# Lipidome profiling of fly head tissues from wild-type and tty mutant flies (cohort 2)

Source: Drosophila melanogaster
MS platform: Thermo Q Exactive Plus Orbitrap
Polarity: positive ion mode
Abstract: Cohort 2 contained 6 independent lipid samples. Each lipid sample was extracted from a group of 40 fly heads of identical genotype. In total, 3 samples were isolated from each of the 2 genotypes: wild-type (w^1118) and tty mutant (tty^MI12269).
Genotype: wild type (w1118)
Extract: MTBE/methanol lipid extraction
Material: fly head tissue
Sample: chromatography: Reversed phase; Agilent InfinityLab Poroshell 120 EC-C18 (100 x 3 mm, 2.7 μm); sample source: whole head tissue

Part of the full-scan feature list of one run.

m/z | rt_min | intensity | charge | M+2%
327.336 | 8.69 | 8.0e5 | - | -
512.415 | 8.69 | 5.2e5 | - | -
391.331 | 8.69 | 2.0e5 | - | -
310.206 | 8.69 | 1.3e5 | - | -
579.891 | 8.69 | 1.2e5 | - | -
341.352 | 8.70 | 3.4e5 | - | -
392.339 | 8.70 | 2.4e5 | 2 | -
385.255 | 8.70 | 1.9e5 | - | -
470.224 | 8.70 | 1.8e5 | - | -
483.308 | 8.70 | 1.7e5 | - | -
557.376 | 8.70 | 1.5e5 | - | -
482.368 | 8.71 | 1.1e6 | 1 | -
487.324 | 8.71 | 4.4e5 | - | -
424.326 | 8.71 | 1.3e5 | - | -
363.228 | 8.72 | 2.2e5 | - | -
341.229 | 8.72 | 1.9e5 | - | -
446.324 | 8.72 | 1.8e5 | - | -
556.279 | 8.73 | 7.1e5 | 1 | -
571.416 | 8.73 | 1.8e5 | 1 | -
616.291 | 8.73 | 1.3e5 | - | -
311.257 | 8.74 | 9.9e5 | - | -
556.295 | 8.74 | 6.6e5 | 1 | -
426.348 | 8.74 | 2.1e5 | - | -
379.206 | 8.74 | 1.6e5 | - | -
322.295 | 8.74 | 1.6e5 | - | -
336.274 | 8.74 | 1.2e5 | - | -
468.389 | 8.75 | 4.6e5 | - | -
405.260 | 8.75 | 3.3e5 | - | -
548.370 | 8.75 | 1.4e5 | - | -
473.344 | 8.75 | 1.4e5 | - | -
644.483 | 8.75 | 1.3e5 | - | -
402.357 | 8.76 | 5.9e5 | 1 | -
634.451 | 8.76 | 1.7e5 | - | -
902.533 | 8.76 | 1.2e5 | - | -
672.341 | 8.76 | 1.4e5 | - | -
328.340 | 8.77 | 1.8e5 | - | -
335.257 | 8.78 | 5.4e5 | - | -
655.315 | 8.78 | 4.8e5 | 1 | -
458.265 | 8.78 | 3.8e5 | - | -
574.244 | 8.78 | 3.7e5 | 1 | -
413.250 | 8.78 | 3.2e5 | - | -
526.358 | 8.78 | 3.0e5 | - | -
530.195 | 8.78 | 2.9e5 | - | -
970.595 | 8.78 | 2.9e5 | - | -
901.530 | 8.78 | 2.7e5 | - | -
577.396 | 8.78 | 1.6e5 | - | -
563.380 | 8.78 | 1.6e5 | - | -
590.425 | 8.78 | 1.5e5 | - | -
495.250 | 8.78 | 1.2e5 | - | -
991.574 | 8.79 | 8.2e5 | 1 | -
499.285 | 8.79 | 6.5e5 | 1 | -
592.291 | 8.79 | 4.9e5 | 1 | -
514.232 | 8.79 | 4.7e5 | - | -
514.224 | 8.79 | 2.7e5 | - | -
312.261 | 8.79 | 2.2e5 | - | -
1033.621 | 8.79 | 1.8e5 | 1 | -
469.392 | 8.79 | 1.5e5 | - | -
513.297 | 8.79 | 1.4e5 | - | -
988.642 | 8.79 | 1.3e5 | - | -
520.240 | 8.80 | 9.4e5 | 1 | -
973.527 | 8.80 | 2.3e5 | 1 | -
680.311 | 8.80 | 2.0e5 | - | -
602.243 | 8.80 | 1.9e5 | - | -
372.346 | 8.80 | 1.5e5 | - | -
570.384 | 8.80 | 1.4e5 | - | -
533.282 | 8.81 | 9.8e5 | 1 | -
504.273 | 8.81 | 2.7e5 | - | -
558.267 | 8.81 | 2.6e5 | - | -
953.552 | 8.81 | 1.8e5 | - | -
577.316 | 8.81 | 1.1e5 | - | -
443.297 | 8.82 | 9.8e5 | - | -
643.481 | 8.82 | 8.1e5 | - | -
1009.621 | 8.82 | 6.9e5 | 1 | -
360.362 | 8.82 | 6.8e5 | - | -
457.232 | 8.82 | 6.2e5 | 1 | -
479.284 | 8.82 | 4.6e5 | - | -
436.253 | 8.82 | 4.6e5 | - | -
969.593 | 8.82 | 4.2e5 | - | -
553.372 | 8.82 | 3.1e5 | - | -
449.266 | 8.82 | 2.7e5 | - | -
356.352 | 8.82 | 2.2e5 | - | -
394.328 | 8.82 | 2.2e5 | - | -
369.224 | 8.82 | 2.1e5 | - | -
650.137 | 8.82 | 1.9e5 | - | -
553.334 | 8.82 | 1.9e5 | - | -
608.263 | 8.82 | 1.5e5 | - | -
732.546 | 8.82 | 1.5e5 | - | -
620.403 | 8.82 | 1.4e5 | - | -
614.273 | 8.82 | 1.3e5 | - | -
1048.571 | 8.82 | 1.3e5 | - | -
1015.573 | 8.82 | 1.2e5 | - | -
596.226 | 8.83 | 1.5e5 | - | -
516.807 | 8.83 | 1.3e5 | - | -
408.295 | 8.83 | 1.1e5 | - | -
439.317 | 8.83 | 2.6e5 | - | -
356.279 | 8.83 | 2.3e5 | - | -
504.775 | 8.83 | 1.5e5 | - | -
337.321 | 8.83 | 1.4e5 | - | -
496.284 | 8.83 | 1.2e5 | - | -
459.270 | 8.83 | 1.2e5 | - | -
520.279 | 8.83 | 1.2e5 | - | -
507.268 | 8.84 | 3.5e5 | - | -
504.344 | 8.84 | 2.6e5 | - | -
576.313 | 8.84 | 2.5e5 | - | -
412.341 | 8.84 | 2.3e5 | - | -
643.282 | 8.84 | 2.2e5 | - | -
1013.556 | 8.84 | 1.5e5 | - | -
430.316 | 8.84 | 1.3e5 | - | -
397.219 | 8.84 | 1.1e5 | - | -
582.311 | 8.85 | 1.1e6 | 1 | -
467.276 | 8.85 | 7.1e5 | 1 | -
424.362 | 8.85 | 3.2e5 | - | -
616.344 | 8.85 | 2.9e5 | 1 | -
603.407 | 8.85 | 2.9e5 | - | -
576.376 | 8.85 | 1.9e5 | - | -
361.365 | 8.85 | 1.8e5 | - | -
647.433 | 8.85 | 1.6e5 | - | -
429.318 | 8.85 | 1.5e5 | - | -
630.246 | 8.85 | 1.2e5 | - | -
506.285 | 8.85 | 1.1e5 | - | -
317.208 | 8.86 | 8.6e5 | 1 | -
526.859 | 8.86 | 1.3e5 | - | -
486.290 | 8.87 | 3.9e5 | - | -
999.567 | 8.87 | 3.7e5 | 1 | -
554.389 | 8.87 | 1.4e5 | - | -
1074.587 | 8.87 | 1.3e5 | - | -
394.316 | 8.88 | 1.0e6 | 1 | -
417.239 | 8.88 | 5.0e5 | - | -
987.639 | 8.88 | 3.7e5 | - | -
647.340 | 8.88 | 2.1e5 | - | -
946.595 | 8.88 | 2.0e5 | - | -
340.292 | 8.88 | 2.0e5 | - | -
483.249 | 8.88 | 1.9e5 | - | -
377.289 | 8.88 | 1.8e5 | - | -
327.229 | 8.88 | 1.6e5 | - | -
600.457 | 8.88 | 1.5e5 | - | -
303.289 | 8.88 | 1.4e5 | - | -
1051.590 | 8.88 | 1.3e5 | - | -
552.376 | 8.88 | 1.3e5 | - | -
395.399 | 8.89 | 6.2e5 | 1 | -
312.253 | 8.89 | 5.2e5 | 1 | -
488.325 | 8.89 | 5.1e5 | - | -
482.331 | 8.89 | 3.1e5 | - | -
305.247 | 8.89 | 3.0e5 | - | -
534.277 | 8.89 | 2.5e5 | - | -
508.272 | 8.89 | 1.2e5 | - | -
367.244 | 8.89 | 1.2e5 | - | -
683.208 | 8.89 | 5.2e5 | 1 | -
364.341 | 8.89 | 2.1e5 | - | -
385.287 | 8.89 | 1.2e5 | - | -
990.655 | 8.90 | 1.8e5 | - | -
506.273 | 8.90 | 1.7e5 | - | -
408.368 | 8.90 | 1.7e5 | - | -
699.182 | 8.90 | 1.7e5 | - | -
578.243 | 8.90 | 1.6e5 | - | -
947.509 | 8.90 | 1.6e5 | - | -
886.519 | 8.90 | 1.5e5 | - | -
503.264 | 8.90 | 1.5e5 | - | -
496.240 | 8.91 | 1.1e6 | - | -
967.574 | 8.91 | 1.0e6 | 1 | 12
490.232 | 8.91 | 5.6e5 | 1 | -
1035.636 | 8.91 | 5.5e5 | - | -
945.592 | 8.91 | 4.0e5 | - | -
949.528 | 8.91 | 3.9e5 | 1 | -
471.236 | 8.91 | 3.3e5 | - | -
1050.587 | 8.91 | 2.8e5 | - | -
644.493 | 8.91 | 2.5e5 | - | -
539.381 | 8.91 | 2.2e5 | - | -
998.551 | 8.91 | 2.2e5 | - | -
492.274 | 8.91 | 2.0e5 | - | -
496.419 | 8.91 | 2.0e5 | - | -
1011.628 | 8.91 | 1.9e5 | - | -
471.250 | 8.91 | 1.8e5 | - | -
556.249 | 8.91 | 1.7e5 | - | -
679.256 | 8.91 | 1.6e5 | - | -
1072.569 | 8.91 | 1.5e5 | - | -
329.210 | 8.91 | 1.5e5 | - | -
457.349 | 8.91 | 1.4e5 | - | -
434.259 | 8.91 | 1.3e5 | - | -
531.324 | 8.91 | 1.2e5 | - | -
405.238 | 8.92 | 3.6e5 | - | -
351.250 | 8.92 | 3.6e5 | - | -
559.380 | 8.92 | 2.7e5 | - | -
1013.655 | 8.92 | 2.6e5 | 1 | -
926.530 | 8.92 | 2.1e5 | - | -
506.287 | 8.92 | 2.1e5 | - | -
506.196 | 8.92 | 2.0e5 | - | -
529.313 | 8.92 | 1.9e5 | - | -
492.343 | 8.92 | 1.8e5 | - | -
973.551 | 8.92 | 1.7e5 | - | -
510.363 | 8.92 | 1.5e5 | - | -
434.266 | 8.93 | 8.3e5 | 1 | -
550.244 | 8.93 | 4.9e5 | 1 | -
463.261 | 8.93 | 1.4e5 | - | -
1036.640 | 8.94 | 3.7e5 | - | -
493.280 | 8.94 | 2.0e5 | - | -
903.606 | 8.94 | 1.7e5 | - | -
553.397 | 8.94 | 1.7e5 | - | -
418.243 | 8.94 | 1.6e5 | - | -
849.058 | 8.94 | 1.4e5 | - | -
